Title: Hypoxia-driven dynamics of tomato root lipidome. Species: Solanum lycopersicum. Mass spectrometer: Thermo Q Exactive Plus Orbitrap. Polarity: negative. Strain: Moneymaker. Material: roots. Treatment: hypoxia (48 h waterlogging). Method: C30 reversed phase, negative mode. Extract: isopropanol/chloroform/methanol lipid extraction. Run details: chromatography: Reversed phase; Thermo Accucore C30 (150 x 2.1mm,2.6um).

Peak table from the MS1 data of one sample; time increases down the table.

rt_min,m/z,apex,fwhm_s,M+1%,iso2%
10.42,187.8880,1.2e5,14,-,-
10.42,336.8555,1.2e5,10,-,-
10.42,188.8869,1.2e5,16,-,-
10.42,184.8890,1.0e5,14,-,-
10.42,333.8558,9.9e4,11,-,-
10.42,192.8896,8.7e4,14,-,-
10.42,330.8570,8.2e4,10,-,-
10.42,135.8936,7.8e4,11,-,-
10.42,189.8882,7.4e4,17,-,-
10.42,838.4328,6.8e4,13,58,-
10.42,186.8872,6.7e4,21,-,-
10.42,335.8560,6.4e4,10,-,-
10.42,198.8637,6.1e4,10,-,-
10.45,112.9976,6.7e4,22,-,-
10.45,338.8575,5.0e4,11,-,-
10.48,806.4980,8.3e4,17,51,-
10.50,791.4949,7.8e4,15,49,-
10.50,545.3567,5.6e4,10,-,-
10.53,112.9458,1.4e5,16,-,-
10.58,117.9177,3.7e5,21,-,-
10.58,591.4301,3.0e5,8,32,-
10.58,810.5292,2.8e5,11,49,14
10.58,643.1784,2.0e5,48,52,21
10.58,156.8938,1.0e5,59,-,-
10.58,127.0388,9.4e4,74,-,-
10.58,616.4615,5.5e4,11,-,-
10.61,796.5133,2.1e5,13,53,-
10.61,597.1887,1.5e5,42,38,-
10.61,112.9803,1.5e5,35,-,-
10.61,401.3271,9.4e4,10,-,-
10.61,437.2056,8.4e4,23,30,-
10.61,115.8796,7.6e4,21,-,-
10.61,158.9107,6.6e4,8,-,-
10.64,789.5157,1.7e5,8,41,-
10.64,148.9177,1.7e5,235,-,-
10.64,158.9898,5.0e4,55,-,-
10.64,203.8830,5.0e4,40,-,-
10.67,843.5027,8.3e4,14,52,-
10.67,583.1364,7.3e4,39,-,-
10.67,144.9160,6.5e4,31,-,-
10.69,772.5133,5.1e5,15,46,12
10.69,784.5135,1.4e5,21,44,-
10.69,115.9235,1.1e5,57,-,-
10.69,711.5049,7.5e4,13,-,-
10.69,116.9237,6.3e4,16,-,-
10.72,200.8582,4.7e5,39,-,-
10.72,303.8985,2.8e5,39,31,-
10.72,199.8503,2.8e5,39,-,-
10.72,213.9101,1.5e5,52,-,-
10.72,805.4867,1.2e5,8,-,-
10.72,160.9344,1.2e5,40,-,-
10.72,115.9599,9.7e4,27,-,-
10.72,159.0393,7.4e4,59,-,-
10.72,760.5130,5.8e4,11,-,-
10.72,144.9787,5.7e4,31,-,-
10.72,116.9681,5.6e4,52,-,-
10.72,112.9974,5.6e4,21,-,-
10.75,101.9323,5.2e5,56,8,-
10.75,117.9177,4.8e5,10,-,-
10.75,259.9006,2.4e5,37,-,-
10.75,729.4711,1.6e5,10,46,-
10.75,201.8584,1.5e5,48,-,-
10.75,118.9351,1.5e5,54,-,-
10.75,145.9255,1.4e5,56,-,-
10.75,256.9062,1.2e5,39,-,-
10.75,159.8928,1.1e5,56,-,-
10.75,708.4613,1.0e5,13,-,-
10.75,158.9675,8.7e4,38,-,-
10.75,842.5554,7.9e4,18,-,-
10.75,119.9230,7.2e4,37,-,-
10.75,742.5478,6.6e4,13,-,-
10.75,260.8991,6.5e4,37,-,-
10.75,144.9586,6.3e4,42,-,-
10.75,274.8958,6.0e4,39,-,-
10.75,116.9228,5.0e4,42,-,-
10.77,200.8508,8.0e4,21,-,-
10.77,559.4032,5.7e4,11,-,-
10.80,112.9448,1.6e5,21,-,-
10.80,112.9805,1.5e5,26,-,-
10.80,115.8784,9.8e4,31,-,-
10.80,158.9812,9.7e4,42,-,-
10.80,210.9158,8.2e4,52,-,-
10.80,417.8759,7.9e4,21,37,-
10.80,116.9314,7.5e4,47,-,-
10.80,144.9280,7.3e4,39,-,-
10.80,144.8649,5.7e4,32,-,-
10.80,116.8857,5.5e4,32,-,-
10.83,206.8826,8.1e4,42,-,-
10.85,561.4193,8.1e4,14,-,-
10.88,824.5447,2.6e5,13,40,15
10.88,342.8549,2.3e5,40,-,-
10.88,778.5026,1.2e5,11,47,-
10.88,332.8265,9.2e4,31,-,-
10.88,555.4263,7.5e4,11,-,-
10.88,629.1265,5.5e4,34,-,-
10.91,113.0231,2.4e5,34,-,-
10.91,112.9874,1.7e5,45,-,-
10.91,341.8572,1.6e5,40,-,-
10.91,261.9141,1.0e5,34,-,-
10.91,183.8970,6.7e4,39,-,-
10.91,115.9405,5.7e4,54,-,-
10.93,816.5397,1.1e5,14,46,-
10.93,161.8929,9.0e4,45,-,-
10.93,193.0376,6.4e4,32,-,-
10.96,178.9768,6.5e4,42,-,-
10.99,722.4770,2.8e5,15,51,-
10.99,752.5237,1.8e5,15,51,-
10.99,257.9084,1.0e5,50,-,-
10.99,115.9149,9.4e4,29,-,-
10.99,193.9307,5.4e4,89,-,-
11.01,130.9277,2.5e5,24,-,-
11.01,187.9258,5.7e4,56,-,-
11.01,228.9054,5.6e4,56,-,-
11.01,457.2213,4.9e4,10,-,-
11.04,147.9200,1.8e5,165,-,-
11.04,957.5789,1.3e5,13,52,25
11.04,158.9811,9.4e4,18,-,-
11.04,115.9606,9.2e4,24,-,-
11.04,158.9688,8.7e4,18,-,-
11.04,793.5112,8.6e4,11,-,-
11.04,667.4347,8.4e4,16,27,-
11.04,115.8796,8.3e4,18,-,-
11.04,159.0407,8.3e4,16,-,-
11.04,112.9976,7.5e4,21,-,-
11.04,152.0342,7.4e4,159,-,-
11.04,158.9108,7.0e4,11,-,-
11.04,144.9799,5.6e4,21,-,-
11.04,165.0183,5.5e4,57,-,-
11.07,114.9327,4.6e5,35,-,-
11.07,117.9177,4.6e5,21,-,-
11.07,226.9780,3.0e5,40,-,-
11.07,717.4714,2.7e5,13,51,12
11.07,772.5134,1.5e5,16,51,-
11.07,564.4034,1.1e5,11,29,-
11.07,158.9675,1.0e5,18,-,-
11.07,334.8547,8.1e4,53,-,-
11.07,116.9237,6.5e4,11,-,-
11.07,343.8526,6.0e4,40,-,-
11.07,116.9690,5.3e4,24,-,-
11.07,229.1441,5.0e4,21,-,-
11.09,744.5270,3.5e5,15,46,-
11.09,176.9123,1.8e5,6,-,-
11.09,456.2186,1.5e5,10,-,-
11.09,696.4607,1.1e5,19,54,-
11.09,115.9246,9.8e4,15,-,-
11.09,158.9088,8.4e4,31,-,-
11.09,207.1384,7.4e4,154,-,-
11.09,411.2209,6.8e4,10,-,-
11.09,144.8663,6.0e4,16,-,-
11.09,340.8595,5.9e4,40,-,-
11.09,858.5044,5.8e4,13,-,-
11.12,684.4611,3.6e5,14,41,12
11.12,526.4477,1.5e5,13,53,-
11.12,160.9173,1.5e5,56,-,-
11.12,128.9273,1.0e5,53,-,-
11.12,640.4253,7.8e4,10,53,-
11.12,594.4352,6.5e4,14,-,-
11.12,144.9164,5.9e4,27,-,-
11.12,595.4396,5.0e4,8,-,-
11.15,815.4984,4.5e5,16,46,16
11.15,841.5136,2.9e5,15,57,-
11.15,794.4979,6.6e4,13,70,-
11.15,159.9818,5.9e4,45,-,-
11.18,784.5134,2.5e5,11,52,-
11.18,112.9810,1.6e5,19,-,-
11.18,551.1988,1.1e5,42,-,-
11.18,623.4528,9.3e4,11,40,-
11.18,148.9379,7.4e4,136,-,-
11.18,725.5211,6.7e4,11,-,-
11.18,736.4926,6.2e4,15,43,-
11.18,842.5556,5.0e4,13,59,-
11.20,776.5533,3.7e5,11,47,10
11.20,819.5022,2.1e5,6,39,-
11.23,788.5355,1.6e5,15,21,-
11.28,710.4766,2.4e5,35,48,17
11.28,521.3847,6.1e4,10,-,-
11.32,146.9223,2.3e5,72,-,-
11.32,764.5206,8.9e4,13,-,-
11.32,814.5161,5.4e4,14,-,-
11.34,973.4742,8.2e4,16,67,-
11.36,823.7777,5.0e4,11,-,-
11.39,239.0594,6.0e4,22,-,-
11.39,573.4196,5.7e4,9,32,-
11.41,877.2155,2.2e5,19,-,-
11.42,878.2161,2.1e5,8,72,46
11.42,112.9977,7.5e4,27,-,-
11.44,887.5137,2.5e5,11,54,-
11.44,933.5041,2.2e5,7,68,23
11.44,945.5794,7.8e4,8,44,-
11.44,109.2901,5.4e4,6,-,-
11.47,623.4523,6.3e4,7,-,-
11.49,575.4350,2.3e5,10,37,-
11.49,112.9796,1.3e5,10,-,-
11.52,112.9461,9.1e4,17,-,-
11.52,127.0387,8.9e4,42,-,-
11.52,684.4615,6.6e4,8,47,-
11.52,789.5131,6.3e4,5,-,-
11.52,115.9147,6.0e4,13,-,-
11.55,231.9313,2.2e5,65,-,-
11.55,113.0230,2.1e5,13,-,-
11.55,739.4557,1.6e5,16,48,13
11.55,115.9231,5.9e4,13,-,-
11.57,303.8985,9.3e4,13,-,-
11.57,259.9005,8.6e4,10,-,-
11.57,160.9343,7.5e4,15,-,-
11.57,158.9672,6.6e4,17,-,-
11.57,180.9725,6.2e4,16,-,-
11.60,756.4820,4.2e5,8,38,10
11.60,258.9006,3.7e5,11,-,-
11.60,782.4981,2.2e5,10,35,11
11.60,200.8581,2.0e5,13,-,-
11.60,112.9883,1.6e5,23,-,-
11.60,112.9449,1.5e5,15,-,-
11.60,226.9780,1.4e5,11,-,-
11.60,643.1782,1.4e5,11,60,21
11.60,342.8549,1.0e5,11,-,-
11.60,551.1984,8.6e4,10,-,-
11.60,341.8572,8.2e4,11,-,-
11.60,112.9977,7.5e4,14,-,-
11.60,158.9813,7.4e4,26,-,-
11.60,213.9101,7.3e4,20,-,-
11.60,407.1687,7.0e4,11,-,-
11.60,158.9675,6.8e4,19,-,-
11.60,336.8555,6.7e4,11,-,-
11.60,830.5553,6.7e4,10,54,-
11.60,754.5031,5.2e4,8,-,-
11.63,765.5155,1.2e5,11,53,-
11.63,199.8503,1.1e5,11,-,-
11.63,597.1885,1.0e5,11,-,-
11.63,792.5365,8.9e4,15,-,-
11.63,655.4345,7.2e4,18,37,-
11.63,600.4668,7.1e4,16,32,-
11.65,819.5000,3.0e5,10,48,14
11.65,812.5449,2.8e5,18,55,-
11.65,740.5246,2.1e5,15,62,15
11.65,714.5084,1.0e5,16,63,-
11.71,561.4193,2.4e5,16,36,-
11.71,146.9222,2.3e5,28,-,-
11.73,588.4669,1.7e5,15,46,-
11.73,814.5515,5.4e4,14,-,-
11.73,736.4373,5.1e4,12,-,-
11.76,791.5315,1.6e5,15,-,-
11.76,934.6113,4.9e4,18,-,-
11.78,885.4218,1.0e5,16,60,-
11.80,818.5558,5.8e4,18,44,-
11.82,836.4174,8.7e4,13,75,-
11.82,884.4221,5.2e4,18,-,-
11.90,731.4870,1.6e5,32,53,18
11.90,479.3741,1.1e5,13,47,-
11.90,112.9977,5.8e4,15,-,-
11.93,829.5123,1.6e5,8,32,-
11.93,843.4122,8.5e4,9,46,-
11.93,118.9313,6.7e4,11,-,-
11.93,673.5259,5.1e4,12,50,-
11.95,740.4868,2.8e5,11,51,26
11.95,158.9088,1.0e5,32,-,-
11.95,115.8784,7.7e4,17,-,-
11.95,384.2625,7.4e4,46,-,-
11.95,135.8935,5.2e4,16,-,-
11.98,790.5690,6.0e4,16,69,-
12.00,776.5358,1.5e5,19,-,-
12.00,158.9674,1.2e5,33,-,-
12.00,159.0385,8.6e4,19,-,-
12.03,838.5608,5.1e5,14,51,16
12.03,133.9223,4.5e5,6,-,-
12.03,725.5217,6.5e4,13,62,-
12.06,780.5184,2.1e5,13,46,13
12.06,870.5255,2.1e5,16,60,-
12.06,674.4769,8.7e4,16,-,-
12.06,754.5030,5.0e4,13,-,-
12.08,812.4610,6.5e4,14,68,79
12.08,757.8686,6.0e4,16,54,-
12.11,748.5137,4.6e5,16,42,31
12.11,775.5326,4.2e5,20,-,-
12.11,858.4674,2.6e5,16,58,32
12.11,815.4600,1.1e5,17,62,-
12.11,777.5392,5.7e4,16,-,-
12.11,830.4725,5.1e4,16,67,-
12.13,783.5989,6.5e4,13,49,-
12.13,997.6097,6.1e4,11,-,-
12.13,193.0376,6.0e4,54,-,-
12.13,642.4768,5.3e4,14,-,-
12.16,383.2592,2.7e5,51,-,-
12.16,115.8793,8.6e4,22,-,-
12.16,483.1955,5.3e4,24,-,-
12.18,101.9323,4.7e5,35,7,-
12.18,114.9327,4.2e5,37,-,-
12.18,146.9265,9.6e4,35,-,-
12.18,159.0406,8.7e4,27,-,-
12.18,158.9107,8.6e4,22,-,-
12.18,190.9203,7.1e4,35,-,-
12.18,294.1793,6.9e4,67,-,-
12.18,146.9378,6.3e4,21,-,-
12.18,730.5036,5.7e4,8,-,-
12.18,808.5122,5.2e4,14,-,-
12.21,100.9245,3.2e5,27,-,-
12.21,597.1884,1.5e5,19,43,-
12.21,437.2055,1.0e5,19,-,-
12.21,128.9272,1.0e5,35,-,-
12.21,115.9149,8.5e4,21,-,-
12.21,187.8880,7.0e4,22,-,-
12.21,193.0862,6.4e4,62,-,-
12.21,115.9405,5.8e4,21,-,-
12.24,724.4924,4.8e5,11,47,14
12.24,130.9277,2.5e5,36,-,-
12.24,134.9205,1.3e5,36,-,-
12.24,102.9305,1.2e5,35,-,-
12.24,407.1687,9.9e4,18,-,-
12.24,551.1986,9.6e4,19,-,-
12.24,116.9314,5.8e4,18,-,-
12.26,160.8916,1.1e5,19,-,-
12.26,206.9721,1.0e5,21,-,-
12.26,795.5265,9.4e4,10,-,-
12.26,156.8938,8.7e4,19,-,-
12.26,115.9589,8.5e4,8,-,-
12.26,118.9314,6.9e4,25,-,-
12.26,728.5272,6.5e4,15,-,-
12.26,340.8594,6.1e4,16,-,-
12.26,333.8558,6.0e4,15,-,-
12.26,780.5387,5.8e4,11,-,-
12.26,176.9123,5.3e4,27,-,-
12.26,755.4874,5.2e4,19,-,-
12.29,173.9252,1.8e5,19,-,-
12.29,112.9801,1.8e5,21,-,-
12.29,112.9450,1.6e5,21,-,-
12.29,341.8573,1.3e5,16,-,-
12.29,201.8584,9.3e4,13,-,-
12.29,335.8561,5.4e4,11,-,-
12.32,118.9255,2.6e5,36,-,-
12.32,796.5118,2.2e5,11,49,-
12.32,259.9005,1.7e5,15,-,-
12.32,118.9351,1.3e5,35,-,-
12.32,180.9725,1.0e5,18,-,-
12.32,113.0240,9.1e4,13,-,-
12.32,334.8547,7.7e4,15,-,-
12.32,330.8570,6.7e4,13,-,-
12.32,119.9229,6.2e4,18,-,-
12.32,762.5056,5.9e4,11,52,-
12.32,583.1363,5.7e4,16,-,-
12.32,343.8528,5.0e4,15,-,-
12.32,228.9053,5.0e4,13,-,-
12.35,118.9228,5.2e5,19,-,-
12.35,142.9278,4.8e5,21,-,-
12.35,114.9327,4.5e5,8,-,-
12.35,134.8934,4.3e5,55,-,-
12.35,117.9177,4.2e5,33,-,-
12.35,200.8581,4.0e5,15,-,-
12.35,145.9300,3.6e5,21,-,-
12.35,226.9780,2.4e5,16,-,-
12.35,199.8503,2.2e5,15,-,-
12.35,131.9144,1.9e5,38,15,-
12.35,342.8549,1.6e5,16,-,-
12.35,754.5390,1.4e5,11,34,-
12.35,770.4977,1.4e5,11,43,-
12.35,136.8904,1.3e5,56,-,-
12.35,213.9101,1.3e5,16,-,-
12.35,101.9400,1.1e5,36,-,-
12.35,160.9344,1.1e5,15,-,-
12.35,336.8555,1.1e5,15,-,-
12.35,101.9227,1.0e5,36,-,-
12.35,666.4713,7.9e4,13,41,-
12.35,257.9083,7.4e4,16,-,-
12.35,188.8869,7.0e4,24,-,-
12.35,157.8999,6.8e4,16,-,-
12.35,210.9159,6.7e4,15,-,-
12.35,158.8920,6.5e4,19,-,-
12.35,161.8929,6.4e4,19,-,-
12.35,745.5023,6.4e4,6,-,-
12.35,164.8944,6.3e4,22,-,-
12.35,160.9900,6.2e4,36,-,-
12.35,332.8263,5.8e4,11,-,-
12.35,629.1267,4.9e4,21,-,-
12.37,303.8984,1.9e5,15,24,-
12.37,643.1785,1.5e5,19,60,20
12.37,160.9173,1.4e5,21,-,-
12.37,162.8924,1.4e5,19,18,-
12.37,127.0387,1.1e5,98,-,-
12.37,112.9807,1.0e5,9,-,-
12.37,159.8928,9.4e4,21,-,-
12.37,256.9061,8.4e4,13,-,-
12.37,115.9234,8.3e4,38,-,-
12.37,578.4185,6.4e4,13,-,-
12.37,200.8506,5.7e4,16,-,-
12.37,144.9586,5.7e4,36,-,-
12.40,145.0494,4.2e5,37,-,-
12.40,750.5066,2.9e5,9,44,11
12.40,113.0230,2.5e5,21,-,-
12.40,112.9874,1.6e5,19,-,-
12.40,693.4730,1.5e5,10,31,-
12.40,614.5006,9.9e4,13,46,-
12.40,728.4787,9.5e4,13,69,-
12.40,812.5448,9.2e4,19,56,-
12.40,261.9140,7.3e4,18,-,-
12.40,134.9264,6.6e4,22,-,-
12.40,206.8826,6.5e4,19,-,-
12.40,353.2122,6.3e4,26,-,-
12.40,643.4403,6.1e4,11,-,-
12.40,159.9817,5.6e4,25,-,-
12.43,602.4824,1.9e5,13,39,-
12.43,705.4712,1.6e5,13,52,21
